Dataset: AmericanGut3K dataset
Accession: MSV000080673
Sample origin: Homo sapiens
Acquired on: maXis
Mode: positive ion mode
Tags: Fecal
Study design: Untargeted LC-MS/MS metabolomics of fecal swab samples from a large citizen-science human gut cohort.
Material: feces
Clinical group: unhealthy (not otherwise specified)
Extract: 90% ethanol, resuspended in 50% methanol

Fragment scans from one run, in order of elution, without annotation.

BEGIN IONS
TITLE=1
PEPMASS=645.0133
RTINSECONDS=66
645.0127 100
643.2464 13
624.1992 16
553.3604 24
539.9048 16
535.0958 13
506.6707 25
504.5849 27
493.1336 13
466.9669 19
445.0410 13
427.1671 21
426.1668 19
424.9842 24
415.1889 12
411.1964 16
397.9726 18
379.0763 12
365.0890 17
358.1007 20
349.1924 19
342.1283 33
340.0767 12
317.0374 40
310.1293 19
262.0490 16
246.9220 12
195.0671 15
END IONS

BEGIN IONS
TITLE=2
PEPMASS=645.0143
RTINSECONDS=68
642.2029 63
640.7149 63
639.7421 84
608.9783 100
590.1060 63
553.1148 81
532.1926 66
521.8978 63
497.0704 72
457.0565 59
410.0827 84
386.2027 97
386.0707 69
380.1917 72
353.9068 63
334.9328 56
316.8257 84
268.1108 56
263.0660 69
238.0075 84
227.0237 91
END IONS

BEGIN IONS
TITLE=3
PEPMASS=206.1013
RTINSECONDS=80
189.0746 20
188.0702 100
170.0612 12
168.9739 4
159.0862 13
155.0560 5
147.0803 5
146.0594 44
145.0791 6
144.0822 18
143.0730 16
135.0946 8
132.0838 4
118.0652 9
118.0514 7
END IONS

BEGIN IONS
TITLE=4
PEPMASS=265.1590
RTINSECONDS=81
263.1405 32
250.0357 51
240.9176 58
224.1774 45
220.9130 38
219.0883 72
213.0082 40
182.9009 43
171.0706 43
165.1021 100
142.0853 66
121.0756 55
112.0883 36
END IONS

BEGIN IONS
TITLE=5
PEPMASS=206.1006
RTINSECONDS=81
189.0722 9
188.0709 100
170.0613 7
159.0930 7
147.0609 4
146.0593 45
144.0791 14
132.0803 6
END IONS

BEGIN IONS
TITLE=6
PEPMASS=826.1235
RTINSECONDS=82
822.3021 8
711.0718 6
685.0284 6
660.6898 11
660.2094 6
644.0106 6
624.0308 8
623.0393 11
622.0271 100
594.1522 6
565.1839 8
562.0400 7
539.9964 10
534.9504 6
523.1027 6
522.9826 8
492.8040 10
491.0162 7
433.9886 7
403.1478 7
389.3996 6
355.1097 6
231.0490 8
225.1237 8
207.1063 11
201.0969 7
188.0716 18
159.0904 7
END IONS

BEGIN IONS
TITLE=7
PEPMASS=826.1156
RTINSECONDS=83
808.2011 7
792.1119 7
719.3658 8
712.8424 7
664.0974 7
628.2153 7
623.0552 8
622.0286 100
599.0272 12
504.9217 6
477.9858 7
441.9389 7
425.1461 7
393.9848 7
379.4608 7
353.9478 6
289.9424 6
270.9402 5
267.0457 6
227.9241 7
205.0975 33
205.0552 6
203.0699 7
191.0560 7
188.0721 33
167.9336 6
145.0474 7
132.0801 6
END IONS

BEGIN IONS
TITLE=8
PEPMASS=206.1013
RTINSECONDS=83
189.0731 14
188.0706 100
170.0627 11
159.0932 10
147.0630 11
146.0595 38
144.0833 16
143.0736 9
132.0813 11
119.0676 4
118.0675 16
END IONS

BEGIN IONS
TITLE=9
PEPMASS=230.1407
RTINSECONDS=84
230.1391 100
199.0912 4
186.9509 4
186.1407 4
186.0814 3
185.1347 6
185.1128 4
184.1337 75
183.0980 4
172.0697 5
166.1221 25
164.0833 3
155.1082 4
148.1103 9
138.1314 4
132.1032 5
130.0038 3
116.0714 16
90.0537 6
END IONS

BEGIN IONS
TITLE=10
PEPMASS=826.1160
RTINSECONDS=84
728.3787 6
623.0258 22
622.0291 100
621.9772 13
621.9180 5
573.7674 5
562.0136 5
493.0057 5
477.9923 12
455.9713 5
404.0326 6
365.8856 5
352.0226 5
308.9561 5
269.9406 5
266.9419 7
248.9863 5
246.1048 5
245.9384 4
223.9854 7
206.0910 5
205.0939 18
189.0805 4
188.0696 14
175.0358 6
161.0492 7
146.0600 10
122.0958 5
END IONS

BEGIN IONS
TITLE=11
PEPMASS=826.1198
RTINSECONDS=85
795.1293 9
721.2803 7
664.3449 5
658.2032 6
653.6606 6
644.0093 17
625.2173 5
623.0245 21
622.0306 100
558.0901 10
558.0137 5
557.9823 7
507.1882 6
478.2652 6
476.9980 7
334.8822 6
333.9474 9
248.9752 10
248.9164 5
226.1171 6
208.0546 7
205.0974 34
189.0734 5
188.0639 6
159.0921 10
159.0069 7
147.0565 7
142.0542 8
END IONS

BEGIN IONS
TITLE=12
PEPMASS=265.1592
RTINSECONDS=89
263.1379 15
261.0799 14
246.0901 13
243.0627 13
242.1429 13
237.9383 15
228.0459 15
223.0283 11
220.1360 19
202.0341 19
181.0170 13
166.1098 44
166.0662 19
165.1032 100
156.9954 17
143.1785 27
136.0692 15
123.0722 22
123.0501 22
122.0938 19
115.0579 17
102.0501 19
89.0044 12
END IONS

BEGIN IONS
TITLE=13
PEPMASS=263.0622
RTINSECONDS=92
261.1342 35
241.0252 44
227.1416 32
211.9707 76
184.9154 44
179.1069 42
173.0669 42
165.1024 34
165.0176 45
161.0900 50
153.1314 58
152.1301 50
142.0477 32
123.0956 100
119.0762 52
115.0539 52
END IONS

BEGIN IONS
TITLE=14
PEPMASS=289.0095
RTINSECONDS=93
289.0096 100
287.1665 24
287.0972 25
280.0672 18
270.1460 22
243.9962 16
241.9999 25
238.0748 24
228.1279 39
227.1929 19
203.1369 22
200.1207 19
187.1119 24
185.0251 21
174.9641 25
168.9370 19
165.0364 31
153.0717 24
142.9982 17
107.0315 26
END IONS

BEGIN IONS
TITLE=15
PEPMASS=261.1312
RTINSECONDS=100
261.1312 100
255.0360 7
244.1670 4
243.0820 3
242.1339 5
217.0729 4
213.0528 4
209.7538 4
198.0984 3
189.0751 4
186.1294 4
185.0700 4
183.1210 3
176.1038 5
165.0890 5
148.0414 5
139.0400 3
132.1019 4
100.0752 4
95.0468 4
87.0421 5
84.0430 4
END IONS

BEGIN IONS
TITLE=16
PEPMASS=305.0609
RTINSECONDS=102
305.0599 100
303.1884 3
303.0684 6
279.0704 6
275.0963 4
259.1631 8
241.1345 3
237.0842 3
234.9054 3
229.1078 4
227.1978 3
221.0660 6
211.1384 6
209.1001 4
207.1125 3
205.0383 6
203.0454 8
195.0511 7
192.0015 5
177.0406 5
172.1084 3
161.0486 5
160.1347 4
158.9739 3
145.0175 4
115.0059 3
END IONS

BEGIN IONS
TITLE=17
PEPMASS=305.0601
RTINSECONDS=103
305.0583 100
303.1731 7
303.0806 6
289.1195 7
269.1287 6
265.0620 6
251.0404 6
249.0405 7
246.1294 5
243.1666 6
235.0898 8
221.0709 7
205.0135 6
204.1195 6
204.0581 6
203.0253 8
196.9887 6
196.0570 5
195.0540 23
192.0688 5
184.0592 6
180.9200 7
177.0421 24
161.0604 7
151.0283 8
136.0738 5
133.0174 8
115.0087 5
END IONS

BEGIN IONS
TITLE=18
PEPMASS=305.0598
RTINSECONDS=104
305.0633 100
303.1868 5
303.1445 16
303.0466 4
287.1624 4
283.0729 4
279.0763 9
270.1273 4
260.0976 4
259.1710 4
257.0858 4
247.1539 4
235.0869 18
222.9829 4
221.0293 4
216.0894 5
209.0957 4
195.1082 4
195.0521 7
173.0567 7
172.0547 5
169.0403 6
139.0469 5
133.0772 4
133.0171 13
131.0428 5
129.0963 4
114.9952 5
END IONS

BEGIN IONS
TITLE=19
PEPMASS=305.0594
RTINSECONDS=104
305.0617 100
303.1403 8
288.1231 4
281.9102 3
280.0744 6
279.0790 6
268.1169 5
258.0736 2
253.0972 3
241.0241 6
235.0845 7
218.1051 3
203.0581 3
195.0546 19
195.0308 3
192.0418 5
189.0677 5
186.1709 3
177.0419 22
176.8475 3
167.0167 3
166.0552 3
164.0680 3
146.0844 4
143.0405 3
135.0225 3
133.0136 6
85.0658 5
END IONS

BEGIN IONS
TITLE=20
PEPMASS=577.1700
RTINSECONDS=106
312.0789 5
311.0720 100
289.0890 16
253.0652 18
END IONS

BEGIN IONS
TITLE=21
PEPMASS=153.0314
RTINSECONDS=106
153.0313 24
150.9968 11
148.0777 7
142.9832 6
142.0394 37
140.0220 9
137.0211 11
133.1550 7
133.0327 100
124.0340 9
120.0274 18
114.9704 16
112.9072 4
112.0149 9
107.0181 13
98.0119 8
94.0049 8
END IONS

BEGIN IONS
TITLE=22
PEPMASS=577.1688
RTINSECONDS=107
312.0719 8
311.0715 100
289.0908 18
253.0648 15
END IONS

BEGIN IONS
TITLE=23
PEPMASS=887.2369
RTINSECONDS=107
637.0907 5
622.1414 16
622.0265 4
621.1343 58
312.0722 11
311.0722 100
253.0660 10
END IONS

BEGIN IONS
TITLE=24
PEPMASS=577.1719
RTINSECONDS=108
312.0750 13
311.0712 100
289.0896 31
253.0654 19
END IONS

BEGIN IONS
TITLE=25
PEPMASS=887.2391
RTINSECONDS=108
622.1375 15
621.1322 54
312.0747 9
311.0713 100
253.0638 15
END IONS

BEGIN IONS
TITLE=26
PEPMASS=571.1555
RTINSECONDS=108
571.1527 17
569.2641 5
528.1007 7
517.1966 6
448.7085 7
398.1696 5
346.0135 7
323.0653 13
320.3495 9
307.0443 9
306.0582 21
306.0181 5
305.0555 100
304.0043 5
291.0484 5
289.0839 6
265.0599 8
254.1799 5
252.9993 6
235.0858 8
229.9322 5
219.0252 4
203.0481 4
195.0537 12
191.1113 5
177.0416 19
159.0344 10
123.0423 6
END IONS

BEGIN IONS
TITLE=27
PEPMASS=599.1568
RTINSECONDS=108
501.5127 6
463.2366 5
451.0179 5
418.9477 5
417.1053 5
416.9811 6
389.0492 4
377.0378 5
362.1511 5
335.1822 5
333.1501 6
333.0511 10
330.0297 5
328.1364 4
325.1034 8
321.0364 8
290.0916 16
289.0871 100
275.1035 6
274.0346 4
235.9955 5
235.1408 8
201.0989 6
201.0233 5
167.0570 4
151.0489 5
141.0696 4
END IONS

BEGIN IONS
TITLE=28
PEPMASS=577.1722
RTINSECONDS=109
312.0735 14
311.0711 100
289.0914 21
253.0657 18
END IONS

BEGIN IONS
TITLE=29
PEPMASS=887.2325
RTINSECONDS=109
622.1239 4
622.0287 10
621.1326 52
312.0759 11
311.0721 100
305.0620 4
253.0683 14
END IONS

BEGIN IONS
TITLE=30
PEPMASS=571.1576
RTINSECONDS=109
571.1547 23
557.2148 4
546.0128 4
535.2156 5
489.1230 5
409.0983 6
379.0175 4
333.0899 5
323.0698 31
322.0465 7
311.0659 4
307.0597 6
306.0593 12
305.0550 100
305.0079 12
304.9670 4
303.1613 5
289.0872 4
279.0766 9
257.0534 4
205.0769 4
203.0547 5
195.0590 11
183.0051 5
177.0433 7
159.0291 10
133.0981 5
115.0080 7
END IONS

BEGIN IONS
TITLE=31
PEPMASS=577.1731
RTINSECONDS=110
312.0745 10
311.0711 100
289.0887 20
253.0677 12
END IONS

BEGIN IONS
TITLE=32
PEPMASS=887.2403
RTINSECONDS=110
623.1414 4
622.1327 16
622.0330 5
621.1365 72
312.0766 15
311.0714 100
253.0695 11
END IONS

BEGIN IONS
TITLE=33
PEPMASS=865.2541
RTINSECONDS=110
863.3406 7
793.1520 5
748.0622 5
732.7173 6
647.1850 5
625.0822 4
600.1522 8
599.1559 43
587.3966 5
558.0166 5
539.1480 4
535.2240 4
493.0426 5
492.1969 5
485.2293 5
471.0089 4
458.1110 6
379.0892 5
346.0794 5
334.0558 4
333.0533 15
327.0398 12
290.0900 10
289.0905 100
243.1188 4
241.1038 5
235.9991 5
202.0969 5
END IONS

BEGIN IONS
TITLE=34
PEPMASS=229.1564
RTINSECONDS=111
229.1553 98
213.0912 5
211.0849 5
203.1762 4
191.9703 4
187.9527 5
187.1153 6
184.0984 8
183.1508 4
183.1177 5
181.9456 5
163.9622 4
163.9387 5
145.9311 5
136.0759 4
128.9505 5
116.0701 100
86.0949 27
END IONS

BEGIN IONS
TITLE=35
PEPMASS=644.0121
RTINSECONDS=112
644.0118 100
641.3212 7
640.9933 17
637.9298 7
602.0330 15
601.0588 7
582.0281 7
566.3528 9
521.8582 10
519.3760 9
487.4730 9
461.1980 7
455.4173 10
425.1920 6
380.1661 8
368.1468 7
335.0988 8
321.1391 10
321.0308 7
276.0312 10
258.0277 8
242.1021 9
236.0915 10
231.0084 10
219.1506 6
214.0852 6
212.0706 6
155.0430 6
END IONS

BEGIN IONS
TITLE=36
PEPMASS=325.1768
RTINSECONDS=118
325.1801 87
309.0758 6
292.1055 8
282.1420 6
272.1691 7
261.1144 6
232.1533 6
225.1241 32
220.1130 6
211.1295 7
208.0527 6
203.1037 7
203.0806 12
184.0944 8
183.1197 6
182.0821 100
175.0821 9
173.0620 8
171.1009 6
164.0708 73
145.0509 6
139.0550 6
138.0799 6
136.0742 31
123.1026 6
122.0943 6
97.0658 6
84.0823 9
END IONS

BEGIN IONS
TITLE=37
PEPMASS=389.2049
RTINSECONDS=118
389.2027 100
387.1966 23
379.9953 9
373.1648 12
373.1234 10
373.0951 9
365.2566 19
357.1723 10
354.1969 10
347.9951 11
329.1265 11
307.0638 13
284.9397 10
284.0959 15
269.1084 10
247.0768 10
232.0449 9
215.0801 14
203.1127 13
197.1027 15
195.0998 9
184.0983 9
182.0839 9
170.0834 11
167.0757 13
161.1331 10
147.1143 11
133.0991 9
END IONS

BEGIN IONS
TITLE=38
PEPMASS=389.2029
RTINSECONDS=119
389.2047 100
387.2522 10
387.1655 12
387.1238 8
372.1525 7
371.1227 7
355.3014 6
351.1856 8
343.1389 6
328.1778 6
315.1520 6
309.0573 6
291.1291 6
226.1613 8
225.0918 6
224.1242 7
224.1032 6
200.0740 7
198.1068 5
189.1088 6
183.0226 6
142.0907 6
137.0970 5
120.0916 7
118.0862 8
107.0846 6
99.0404 5
95.0570 7
END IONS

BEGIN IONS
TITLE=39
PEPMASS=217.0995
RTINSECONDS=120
217.1003 67
204.0456 13
201.0734 7
198.1791 6
198.0919 7
184.9302 6
184.0589 8
177.0529 7
145.0787 6
144.0814 100
144.0577 7
143.0664 6
129.1001 6
119.9216 5
END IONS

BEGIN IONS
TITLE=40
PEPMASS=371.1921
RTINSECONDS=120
371.1917 100
369.2034 5
369.1656 10
355.1279 5
353.1400 5
348.0099 5
339.0094 8
338.0324 5
329.0067 7
326.1837 6
321.1017 5
319.1180 5
299.0789 5
273.1345 5
255.0257 6
254.9803 6
253.1140 8
243.1303 5
224.1033 5
212.1271 6
209.0465 7
190.0997 5
180.1011 6
171.1051 8
163.0387 5
160.1124 5
153.0561 5
96.0456 5
END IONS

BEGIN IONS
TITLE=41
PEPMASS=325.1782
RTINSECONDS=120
325.1742 100
323.1810 11
323.0209 11
309.1439 10
309.1066 9
308.0299 27
305.1571 8
295.0179 24
279.9934 11
271.1505 8
246.0447 19
233.0367 25
232.0197 10
225.1273 38
222.9979 8
220.1231 19
211.0978 9
209.1366 8
203.0365 8
193.9893 13
182.0816 16
167.9933 8
164.0742 11
132.1038 8
127.0911 8
125.0749 18
120.0641 7
107.0470 9
END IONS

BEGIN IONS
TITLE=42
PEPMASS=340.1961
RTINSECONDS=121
340.1977 100
338.1862 15
323.1129 10
320.0847 10
297.3275 8
288.0228 9
282.1899 14
252.1139 10
247.1563 7
245.1288 14
220.0923 10
218.0533 9
213.1194 7
197.0856 9
188.0740 8
181.0951 8
173.0722 8
168.0013 9
165.0843 7
143.1096 9
135.9818 7
130.0547 9
129.0637 9
125.0565 8
124.0746 9
103.0353 16
100.0740 8
86.0954 9
END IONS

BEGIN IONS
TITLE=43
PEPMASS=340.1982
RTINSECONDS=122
340.2009 100
338.1557 22
330.1327 12
322.1807 10
303.1393 14
303.1094 8
278.1450 8
252.9457 9
239.1518 7
232.0564 9
231.1382 9
222.0911 8
222.0421 9
217.0747 9
210.0926 9
200.0794 7
195.1121 9
191.1158 8
186.0868 8
171.0314 9
162.0938 7
145.0515 8
144.0936 8
140.9807 9
136.0757 13
132.0655 9
130.0654 7
103.0397 7
END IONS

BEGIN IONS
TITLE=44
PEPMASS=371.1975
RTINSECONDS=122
371.1920 100
369.1550 17
357.6936 5
336.1972 7
322.1314 7
311.0400 5
309.8676 6
299.0315 6
288.9878 7
276.9840 6
270.1250 5
265.1047 5
252.1218 7
250.1171 5
236.0312 5
230.8820 5
230.0865 5
216.1075 6
192.1044 5
192.0756 6
187.1071 7
181.9860 6
177.0904 6
168.0755 5
159.1196 7
146.1004 7
145.0880 5
101.0618 5
END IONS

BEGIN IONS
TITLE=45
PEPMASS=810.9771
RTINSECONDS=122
808.2941 13
729.7966 8
651.0499 9
633.3019 7
609.2495 13
608.2252 23
567.2057 8
514.6796 8
460.1850 8
424.1588 9
421.1482 22
405.1415 9
371.2034 9
356.9692 8
350.0497 8
218.0715 19
204.0872 9
189.0942 19
188.0931 100
188.0642 7
182.0445 10
170.0784 35
168.0636 15
146.0819 13
139.0554 9
138.0572 32
136.0400 11
128.0674 9
END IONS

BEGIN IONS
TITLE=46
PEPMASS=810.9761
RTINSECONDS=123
695.2779 6
691.3021 5
637.1069 5
609.2257 9
608.7403 11
608.2292 45
540.2432 5
539.1332 5
521.5060 5
483.1374 5
422.1634 7
421.1501 13
405.1629 6
403.1259 5
391.1732 5
218.0647 17
204.0863 6
200.0565 8
189.0961 11
188.0922 100
186.0750 12
171.0859 19
170.0813 86
168.0651 36
147.0851 6
138.0562 50
128.0717 28
126.0539 14
END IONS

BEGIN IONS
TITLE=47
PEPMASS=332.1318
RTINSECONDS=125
332.1294 100
330.1960 9
330.1636 13
319.1334 7
307.1439 7
292.0067 7
288.1103 7
287.0659 6
274.1334 10
255.0842 6
246.0967 8
230.0767 7
230.0598 6
227.2029 8
225.0863 7
198.1122 7
195.0967 10
193.1320 6
186.1112 10
183.0992 6
174.0921 6
168.9355 6
164.0823 6
152.0169 6
123.0761 6
120.0800 6
116.0694 6
85.0470 6
END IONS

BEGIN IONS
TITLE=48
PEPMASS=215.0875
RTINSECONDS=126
215.0911 100
194.1041 13
181.0737 8
170.1156 8
168.0479 14
154.0889 12
149.9381 7
144.0797 8
126.0942 9
123.0772 6
115.0513 10
END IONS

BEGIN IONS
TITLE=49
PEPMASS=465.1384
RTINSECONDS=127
465.1410 100
462.2292 7
455.1923 11
396.0982 8
394.1698 7
386.1422 11
385.1373 12
381.1738 8
371.2024 8
364.1641 9
352.7982 7
313.0620 14
309.1548 8
288.9499 7
284.0572 7
247.0706 7
244.0948 7
243.1349 9
241.0881 12
238.2099 8
233.1115 8
230.1003 8
197.0795 7
188.8572 8
171.1200 10
169.0808 8
155.1060 7
146.0922 8
END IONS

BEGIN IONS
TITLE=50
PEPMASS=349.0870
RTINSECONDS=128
349.0876 100
347.1661 12
309.0888 3
305.0919 4
298.7236 2
293.0705 2
291.0737 7
279.1239 2
265.0970 5
263.0602 3
255.1439 2
233.0827 3
231.0572 2
221.0737 8
219.0599 4
207.0506 2
205.0426 2
203.0565 4
202.0869 2
201.0245 2
195.0376 2
189.0383 4
178.0735 3
177.0433 4
170.1146 2
167.0945 2
134.9796 3
133.0157 3
END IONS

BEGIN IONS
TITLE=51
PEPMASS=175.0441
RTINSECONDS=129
175.0439 100
163.0427 1
155.0468 24
152.0303 1
150.9279 1
147.0380 1
146.0411 18
142.0400 7
133.0219 3
126.0442 8
114.9709 2
113.0383 2
91.0187 1
END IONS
